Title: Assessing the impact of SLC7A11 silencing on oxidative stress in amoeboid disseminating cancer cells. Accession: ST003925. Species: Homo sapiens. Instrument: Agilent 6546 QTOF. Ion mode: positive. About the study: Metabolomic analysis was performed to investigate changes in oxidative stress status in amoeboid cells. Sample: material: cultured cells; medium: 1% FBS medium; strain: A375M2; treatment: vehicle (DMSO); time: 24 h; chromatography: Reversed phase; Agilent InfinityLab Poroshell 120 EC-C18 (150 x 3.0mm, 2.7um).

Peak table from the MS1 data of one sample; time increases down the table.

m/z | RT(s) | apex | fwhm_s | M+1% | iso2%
255.131 | 659 | 9.5e3 | 4 | - | -
560.265 | 659 | 7.3e3 | 4 | - | -
396.101 | 659 | 6.7e3 | 6 | - | -
540.039 | 659 | 6.5e3 | 4 | - | -
930.820 | 659 | 5.3e3 | 6 | - | -
1006.639 | 659 | 5.3e3 | 5 | - | -
216.121 | 661 | 2.0e4 | 4 | - | -
298.198 | 661 | 6.5e3 | 4 | - | -
930.910 | 661 | 6.5e3 | 16 | - | -
429.232 | 661 | 6.1e3 | 4 | - | -
304.209 | 662 | 2.3e4 | 5 | - | -
857.456 | 663 | 2.2e4 | 6 | 44 | 21
879.438 | 663 | 1.5e4 | 6 | 49 | -
386.134 | 664 | 7.1e3 | 5 | - | -
533.302 | 666 | 1.9e4 | 5 | 36 | -
295.148 | 667 | 5.5e3 | 4 | - | -
273.164 | 670 | 2.7e4 | 10 | 19 | -
304.151 | 670 | 6.4e3 | 4 | - | -
987.989 | 671 | 6.4e3 | 6 | - | -
1024.605 | 671 | 5.5e3 | 10 | - | -
304.209 | 672 | 1.8e4 | 6 | - | -
123.115 | 672 | 7.9e3 | 6 | - | -
169.095 | 672 | 6.6e3 | 5 | - | -
118.946 | 672 | 5.8e3 | 17 | - | -
297.085 | 673 | 1.5e4 | 6 | - | -
214.926 | 673 | 9.3e3 | 7 | - | -
444.254 | 673 | 8.9e3 | 4 | - | -
271.149 | 673 | 6.0e3 | 10 | - | -
120.079 | 675 | 5.3e3 | 9 | - | -
239.965 | 675 | 5.0e3 | 23 | - | -
309.124 | 676 | 2.2e4 | 11 | - | -
386.128 | 677 | 1.1e4 | 6 | - | -
474.264 | 677 | 7.6e3 | 4 | - | -
202.922 | 677 | 5.8e3 | 26 | - | -
329.153 | 678 | 6.2e3 | 6 | - | -
295.149 | 679 | 6.4e3 | 11 | - | -
117.056 | 680 | 1.9e4 | 6 | - | -
321.128 | 680 | 1.8e4 | 5 | - | -
302.096 | 680 | 7.9e3 | 4 | - | -
130.064 | 681 | 3.4e4 | 5 | - | -
143.071 | 681 | 2.5e4 | 5 | - | -
115.053 | 681 | 2.2e4 | 5 | - | -
374.104 | 681 | 1.7e4 | 6 | - | -
170.058 | 681 | 1.2e4 | 5 | - | -
142.063 | 681 | 1.1e4 | 6 | - | -
544.050 | 681 | 1.0e4 | 5 | - | -
199.069 | 681 | 8.0e3 | 6 | - | -
566.033 | 681 | 7.4e3 | 4 | - | -
258.879 | 682 | 9.5e3 | 13 | - | -
140.949 | 682 | 6.5e3 | 26 | - | -
488.244 | 683 | 1.5e4 | 6 | - | -
304.884 | 683 | 9.0e3 | 9 | - | -
218.887 | 683 | 8.9e3 | 9 | - | -
434.840 | 683 | 8.6e3 | 25 | - | -
282.890 | 683 | 8.4e3 | 6 | - | -
252.862 | 683 | 7.5e3 | 19 | - | -
456.823 | 683 | 6.6e3 | 24 | - | -
374.901 | 683 | 6.0e3 | 10 | - | -
136.930 | 683 | 5.9e3 | 26 | - | -
390.878 | 684 | 3.0e4 | 8 | - | -
428.825 | 684 | 1.7e4 | 7 | - | -
510.226 | 684 | 1.5e4 | 5 | - | -
450.806 | 684 | 7.4e3 | 19 | - | -
126.935 | 684 | 7.0e3 | 23 | - | -
242.914 | 684 | 6.9e3 | 17 | - | -
326.866 | 684 | 6.6e3 | 19 | - | -
118.927 | 684 | 6.6e3 | 27 | - | -
566.839 | 684 | 6.0e3 | 5 | - | -
320.849 | 684 | 5.4e3 | 21 | - | -
211.026 | 684 | 5.0e3 | 4 | - | -
372.868 | 684 | 5.0e3 | 4 | - | -
298.867 | 685 | 1.7e4 | 25 | - | -
313.117 | 685 | 9.3e3 | 5 | - | -
574.027 | 686 | 1.7e4 | 4 | - | -
169.095 | 688 | 3.1e4 | 6 | - | -
136.041 | 688 | 1.1e4 | 5 | - | -
318.109 | 688 | 9.6e3 | 5 | - | -
130.064 | 692 | 2.2e4 | 6 | - | -
132.079 | 692 | 1.9e4 | 5 | - | -
158.082 | 692 | 1.7e4 | 5 | - | -
299.107 | 693 | 2.1e4 | 7 | - | -
103.053 | 693 | 1.9e4 | 5 | - | -
146.058 | 693 | 1.5e4 | 5 | - | -
313.112 | 693 | 1.3e4 | 5 | - | -
144.079 | 693 | 1.0e4 | 5 | - | -
1398.560 | 695 | 6.0e3 | 8 | - | -
1436.758 | 697 | 6.8e3 | 9 | - | -
1606.830 | 700 | 7.6e3 | 6 | - | -
1466.494 | 702 | 6.2e3 | 10 | - | -
1571.980 | 702 | 5.6e3 | 7 | - | -
1501.087 | 709 | 6.9e3 | 7 | - | -
186.055 | 712 | 6.7e3 | 4 | - | -
324.047 | 713 | 1.5e4 | 6 | - | -
1679.855 | 715 | 5.6e3 | 6 | - | -
130.063 | 722 | 3.1e4 | 6 | - | -
126.053 | 722 | 2.9e4 | 6 | - | -
104.048 | 722 | 2.8e4 | 6 | - | -
146.094 | 722 | 2.2e4 | 6 | - | -
117.055 | 722 | 1.4e4 | 6 | - | -
129.067 | 722 | 1.3e4 | 5 | - | -
